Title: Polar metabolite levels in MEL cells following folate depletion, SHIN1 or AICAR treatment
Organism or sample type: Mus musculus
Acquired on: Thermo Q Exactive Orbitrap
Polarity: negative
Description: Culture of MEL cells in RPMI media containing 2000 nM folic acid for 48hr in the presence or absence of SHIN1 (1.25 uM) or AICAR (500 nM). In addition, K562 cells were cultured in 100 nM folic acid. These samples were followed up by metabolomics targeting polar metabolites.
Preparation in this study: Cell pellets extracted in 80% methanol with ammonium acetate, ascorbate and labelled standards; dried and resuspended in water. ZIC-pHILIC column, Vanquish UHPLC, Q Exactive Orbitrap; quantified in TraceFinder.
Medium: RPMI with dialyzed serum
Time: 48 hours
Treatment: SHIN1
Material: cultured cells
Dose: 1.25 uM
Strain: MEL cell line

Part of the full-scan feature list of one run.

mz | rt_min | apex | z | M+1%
335.042 | 8.16 | 2.6e6 | 1 | 17
116.983 | 8.16 | 2.6e6 | - | -
277.037 | 8.16 | 1.3e6 | - | -
239.003 | 8.16 | 1.2e6 | - | -
287.051 | 8.16 | 1.2e6 | - | -
351.002 | 8.16 | 1.2e6 | - | -
164.980 | 8.16 | 1.0e6 | - | -
307.047 | 8.20 | 1.8e7 | 1 | 9
154.998 | 8.20 | 7.1e6 | 1 | 7
306.051 | 8.20 | 4.6e6 | - | -
128.983 | 8.20 | 2.5e6 | - | -
170.052 | 8.20 | 1.6e6 | - | -
201.051 | 8.24 | 9.0e6 | 1 | 10
163.025 | 8.28 | 2.9e7 | 1 | 5
157.012 | 8.28 | 1.2e6 | - | -
75.009 | 8.31 | 8.8e6 | - | -
103.003 | 8.31 | 7.1e6 | 1 | 4
211.001 | 8.31 | 5.2e6 | - | -
309.063 | 8.31 | 1.5e6 | - | -
135.073 | 8.35 | 2.0e6 | - | -
207.051 | 8.35 | 9.8e5 | - | -
279.052 | 8.39 | 4.4e8 | 1 | 8
278.056 | 8.39 | 1.1e8 | - | -
313.023 | 8.39 | 3.2e7 | 1 | 7
431.049 | 8.39 | 2.2e7 | 1 | 20
75.009 | 8.39 | 2.0e7 | - | -
165.040 | 8.39 | 1.3e7 | - | -
293.048 | 8.39 | 1.2e7 | 1 | 10
391.000 | 8.39 | 3.4e6 | - | -
245.043 | 8.39 | 2.7e6 | - | -
87.008 | 8.39 | 1.3e6 | - | -
309.022 | 8.39 | 1.0e6 | - | -
295.025 | 8.39 | 9.5e5 | - | -
135.030 | 8.43 | 3.7e9 | 1 | 0
136.033 | 8.43 | 1.7e8 | 1 | 1
271.066 | 8.43 | 4.2e7 | 1 | 7
295.012 | 8.43 | 2.0e7 | - | -
117.019 | 8.43 | 9.1e6 | - | -
89.024 | 8.43 | 8.7e6 | - | -
279.040 | 8.43 | 2.1e6 | - | -
429.073 | 8.43 | 1.4e6 | - | -
135.025 | 8.47 | 1.7e7 | - | -
105.019 | 8.47 | 7.3e6 | - | -
130.999 | 8.47 | 1.4e6 | - | -
281.051 | 8.54 | 3.7e7 | 1 | 10
96.970 | 8.54 | 9.7e6 | - | -
315.056 | 8.54 | 2.6e6 | - | -
192.988 | 8.54 | 1.5e6 | - | -
158.993 | 8.54 | 1.0e6 | - | -
214.996 | 8.58 | 4.7e6 | - | -
98.967 | 8.58 | 3.8e6 | - | -
87.009 | 8.58 | 3.6e6 | - | -
144.006 | 8.58 | 2.5e6 | - | -
71.014 | 8.58 | 2.1e6 | - | -
216.993 | 8.58 | 1.3e6 | - | -
145.023 | 8.58 | 1.3e6 | - | -
116.007 | 8.58 | 9.4e5 | - | -
196.985 | 8.58 | 9.2e5 | - | -
145.014 | 8.62 | 7.7e8 | 1 | 6
291.035 | 8.62 | 2.1e7 | 1 | 11
191.019 | 8.62 | 1.4e7 | 1 | 7
180.991 | 8.62 | 1.2e7 | 1 | 5
129.019 | 8.62 | 9.1e6 | 1 | 6
335.042 | 8.62 | 9.0e6 | 1 | 12
334.046 | 8.62 | 2.2e6 | - | -
215.032 | 8.62 | 1.5e6 | - | -
391.032 | 8.62 | 1.4e6 | - | -
288.040 | 8.62 | 1.3e6 | - | -
383.046 | 8.62 | 9.3e5 | - | -
289.037 | 8.66 | 4.8e6 | 1 | 9
345.026 | 8.66 | 9.8e5 | - | -
190.035 | 8.66 | 9.5e5 | - | -
202.972 | 8.66 | 9.3e5 | - | -
323.042 | 8.73 | 3.9e6 | 1 | 9
128.983 | 8.73 | 1.0e6 | - | -
285.025 | 8.73 | 9.7e5 | - | -
275.040 | 8.77 | 5.3e6 | 1 | 10
161.009 | 8.77 | 4.6e6 | - | -
118.051 | 8.77 | 2.7e6 | 1 | 4
207.051 | 8.77 | 1.6e6 | - | -
318.083 | 8.81 | 1.0e6 | - | -
154.062 | 8.85 | 2.0e6 | 1 | 6
315.056 | 8.85 | 1.5e6 | 1 | 10
350.072 | 8.85 | 1.3e6 | - | -
153.019 | 8.88 | 2.6e6 | 1 | 9
323.079 | 8.88 | 2.2e6 | 1 | 11
130.051 | 8.92 | 1.7e7 | 1 | 5
171.006 | 8.92 | 7.6e6 | 1 | 3
88.040 | 8.92 | 6.3e6 | 1 | 5
318.096 | 8.92 | 6.2e6 | 1 | 10
94.980 | 8.92 | 5.8e6 | - | -
259.009 | 8.92 | 2.0e6 | - | -
211.001 | 8.92 | 1.9e6 | 1 | 6
256.095 | 8.92 | 1.6e6 | 1 | 11
197.022 | 8.92 | 1.3e6 | - | -
165.040 | 8.96 | 4.0e7 | 1 | 6
309.063 | 8.96 | 2.2e7 | 1 | 9
339.074 | 8.96 | 9.2e6 | 1 | 11
308.067 | 8.96 | 5.1e6 | - | -
338.077 | 8.96 | 2.0e6 | - | -
353.053 | 8.96 | 1.2e6 | 1 | 10
155.994 | 9.00 | 9.5e6 | 1 | 5
353.089 | 9.00 | 1.3e6 | 1 | 14
331.071 | 9.03 | 9.7e5 | - | -
147.030 | 9.07 | 1.9e6 | 1 | 6
87.009 | 9.07 | 1.4e6 | - | -
185.020 | 9.15 | 4.5e6 | 1 | 7
113.035 | 9.15 | 3.4e6 | 1 | 4
127.051 | 9.19 | 1.0e6 | - | -
304.067 | 9.22 | 7.6e6 | 1 | 12
145.062 | 9.26 | 3.5e7 | 1 | 6
114.019 | 9.26 | 2.4e6 | - | -
127.051 | 9.26 | 2.1e6 | 1 | 5
167.044 | 9.26 | 1.0e6 | - | -
662.103 | 9.30 | 6.3e6 | 1 | 25
319.047 | 9.30 | 4.8e6 | 1 | 11
128.035 | 9.30 | 3.8e6 | 1 | 5
540.053 | 9.30 | 3.1e6 | 1 | 16
367.052 | 9.30 | 1.7e6 | 1 | 10
318.051 | 9.30 | 1.1e6 | - | -
217.046 | 9.30 | 1.0e6 | - | -
351.057 | 9.34 | 1.5e6 | - | -
131.046 | 9.38 | 1.6e7 | 1 | 4
174.017 | 9.38 | 3.0e6 | - | -
113.035 | 9.38 | 2.4e6 | - | -
141.006 | 9.38 | 9.4e5 | - | -
175.024 | 9.41 | 1.8e8 | 1 | 7
362.036 | 9.41 | 3.1e7 | 1 | 15
359.042 | 9.41 | 3.0e6 | 1 | 15
186.004 | 9.49 | 2.3e8 | 1 | 7
141.007 | 9.49 | 4.6e6 | 1 | 5
114.019 | 9.53 | 9.4e7 | 1 | 5
373.016 | 9.53 | 2.3e7 | 1 | 13
86.025 | 9.53 | 5.1e6 | 1 | 3
394.998 | 9.53 | 3.5e6 | 1 | 12
142.014 | 9.53 | 2.6e6 | 1 | 6
185.995 | 9.53 | 1.7e6 | - | -
207.986 | 9.53 | 1.3e6 | - | -
185.997 | 9.53 | 1.0e6 | - | -
141.007 | 9.57 | 3.0e6 | 1 | 8
389.011 | 9.57 | 2.0e6 | 1 | 13
371.000 | 9.57 | 1.0e6 | 1 | 12
105.019 | 9.64 | 2.8e6 | - | -
104.035 | 9.68 | 1.1e7 | 1 | 3
173.020 | 9.68 | 1.0e6 | - | -
134.047 | 9.68 | 9.9e5 | - | -
318.046 | 9.72 | 1.3e7 | 1 | 13
94.980 | 9.72 | 6.5e6 | - | -
74.025 | 9.72 | 1.9e6 | - | -
203.019 | 9.76 | 5.6e6 | 1 | 9
214.048 | 9.76 | 5.3e6 | 1 | 6
193.035 | 9.76 | 3.9e6 | 1 | 7
105.019 | 9.76 | 3.7e6 | - | -
173.009 | 9.76 | 3.4e6 | 1 | 7
279.052 | 9.76 | 2.8e6 | - | -
305.051 | 9.76 | 1.0e6 | - | -
315.081 | 9.79 | 3.9e6 | 1 | 12
168.027 | 9.79 | 2.9e6 | 1 | 7
146.039 | 9.79 | 2.3e6 | - | -
146.037 | 9.79 | 1.1e6 | - | -
146.046 | 9.83 | 3.9e8 | 1 | 6
128.035 | 9.83 | 5.9e7 | 1 | 5
102.056 | 9.83 | 2.1e7 | 1 | 5
152.059 | 9.83 | 2.9e6 | - | -
96.969 | 9.83 | 2.7e6 | - | -
329.112 | 9.83 | 2.4e6 | 1 | 16
147.043 | 9.83 | 1.4e6 | - | -
174.040 | 9.83 | 1.4e6 | - | -
105.019 | 9.87 | 3.5e6 | - | -
146.040 | 9.87 | 2.1e6 | - | -
202.035 | 9.87 | 9.6e5 | - | -
408.078 | 9.91 | 1.5e7 | 1 | 15
96.969 | 9.91 | 4.2e6 | - | -
182.058 | 9.91 | 3.7e6 | 1 | 5
244.059 | 9.91 | 3.7e6 | 1 | 6
278.088 | 9.95 | 1.7e6 | 1 | 11
132.030 | 9.98 | 5.3e7 | 1 | 4
137.040 | 9.98 | 3.5e6 | - | -
335.042 | 9.98 | 1.3e6 | 1 | 12
88.040 | 9.98 | 1.2e6 | - | -
115.003 | 9.98 | 1.1e6 | - | -
75.009 | 10.02 | 3.8e6 | 1 | 3
435.078 | 10.02 | 2.7e6 | 1 | 17
308.079 | 10.02 | 2.5e6 | 1 | 10
364.069 | 10.02 | 1.7e6 | 1 | 13
154.012 | 10.02 | 9.3e5 | - | -
337.106 | 10.06 | 3.8e6 | 1 | 11
322.078 | 10.06 | 3.1e6 | 1 | 11
229.011 | 10.06 | 1.2e6 | 1 | 7
304.067 | 10.06 | 1.2e6 | - | -
336.109 | 10.06 | 9.3e5 | - | -
297.036 | 10.06 | 9.3e5 | 1 | 12
164.056 | 10.10 | 4.0e7 | 1 | 6
274.056 | 10.10 | 5.5e6 | 1 | 11
89.024 | 10.14 | 3.2e6 | - | -
302.051 | 10.14 | 9.2e5 | 1 | 17
337.055 | 10.18 | 7.8e6 | 1 | 10
426.022 | 10.18 | 2.3e6 | 1 | 10
117.019 | 10.25 | 3.5e6 | 1 | 5
302.533 | 10.25 | 2.7e6 | 2 | 23
